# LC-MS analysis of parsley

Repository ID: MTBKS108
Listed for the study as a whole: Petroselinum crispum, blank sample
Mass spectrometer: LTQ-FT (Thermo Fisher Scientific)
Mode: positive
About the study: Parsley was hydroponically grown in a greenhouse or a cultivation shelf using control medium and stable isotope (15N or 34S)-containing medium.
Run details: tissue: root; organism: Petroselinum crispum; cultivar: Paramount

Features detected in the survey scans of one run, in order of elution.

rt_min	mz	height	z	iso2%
10.11	327.985	7.5e4	-	-
10.11	400.938	7.2e4	-	-
10.11	561.634	6.8e4	-	-
10.11	957.120	6.4e4	-	-
10.11	517.468	6.0e4	-	-
10.11	710.906	5.7e4	-	-
10.11	151.035	5.2e4	-	-
10.11	516.725	4.9e4	-	-
10.11	396.960	4.4e4	-	-
10.11	712.904	4.3e4	-	-
10.11	450.224	3.7e4	-	-
10.11	749.424	3.6e4	-	-
10.11	449.942	3.4e4	-	-
10.11	616.850	3.2e4	-	-
10.11	327.488	3.0e4	-	-
10.13	218.984	9.3e4	-	-
10.13	642.878	8.9e4	1	-
10.13	966.122	8.5e4	-	-
10.13	1348.917	8.1e4	-	-
10.13	518.090	7.8e4	2	-
10.13	610.889	7.5e4	-	-
10.13	280.993	6.5e4	-	-
10.13	611.890	6.2e4	-	-
10.13	309.974	6.1e4	-	-
10.13	745.539	6.0e4	-	-
10.13	963.534	5.8e4	-	-
10.13	151.035	5.3e4	-	-
10.13	611.604	4.8e4	-	-
10.13	448.539	4.6e4	-	-
10.13	351.001	4.3e4	-	-
10.13	516.849	4.2e4	-	-
10.13	482.209	4.0e4	-	-
10.13	676.597	3.7e4	-	-
10.13	491.929	3.3e4	-	-
10.13	642.888	3.2e4	-	-
10.13	541.929	3.1e4	-	-
10.13	679.911	3.1e4	-	-
10.13	372.944	3.0e4	-	-
10.13	327.483	2.8e4	-	-
10.16	677.024	1.2e5	-	-
